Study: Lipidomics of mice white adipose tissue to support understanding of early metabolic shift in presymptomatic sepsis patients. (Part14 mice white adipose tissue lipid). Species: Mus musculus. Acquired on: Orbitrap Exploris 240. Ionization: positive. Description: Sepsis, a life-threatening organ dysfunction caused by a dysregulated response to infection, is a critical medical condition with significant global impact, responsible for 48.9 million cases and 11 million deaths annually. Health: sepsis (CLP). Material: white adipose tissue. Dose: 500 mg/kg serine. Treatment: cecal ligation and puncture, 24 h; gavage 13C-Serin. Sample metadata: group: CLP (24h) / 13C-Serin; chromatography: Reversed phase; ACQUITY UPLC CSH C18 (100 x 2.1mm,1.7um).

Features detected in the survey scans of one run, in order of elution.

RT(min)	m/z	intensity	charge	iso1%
0.55	521.335	5.4e6	1	32
0.55	441.332	4.7e6	1	24
0.55	265.196	3.5e6	-	-
0.55	235.185	3.3e6	-	-
0.55	406.785	2.0e6	2	55
0.55	529.385	1.9e6	-	-
0.55	241.215	1.6e6	2	25
0.55	258.170	9.8e5	-	-
0.56	362.759	6.3e6	2	46
0.56	256.850	4.3e6	3	31
0.56	469.363	2.8e6	1	31
0.56	315.204	2.6e6	2	39
0.56	456.793	2.2e6	2	42
0.56	293.191	1.6e6	-	-
0.56	548.374	8.5e5	-	-
0.57	585.374	4.0e6	1	39
0.57	629.400	3.4e6	1	31
0.57	598.381	1.4e6	-	-
0.57	476.307	1.3e6	-	-
0.57	322.212	1.1e6	-	-
0.57	520.333	1.0e6	-	-
0.57	564.359	9.5e5	1	24
0.57	608.385	7.7e5	-	-
0.58	216.196	5.9e6	-	-
0.58	360.238	4.4e6	1	27
0.58	351.243	3.9e6	3	67
0.58	283.175	3.1e6	-	-
0.58	239.149	2.5e6	-	-
0.58	388.254	2.0e6	-	-
0.58	217.106	2.0e6	-	-
0.58	432.280	1.6e6	-	-
0.58	344.228	1.5e6	-	-
0.58	244.191	1.5e6	-	-
0.58	327.201	1.4e6	-	-
0.58	467.347	1.4e6	-	-
0.58	527.405	1.3e6	-	-
0.58	464.302	7.9e5	-	-
0.58	528.409	7.7e5	-	-
0.59	555.364	4.8e6	-	-
0.59	474.270	3.9e6	-	-
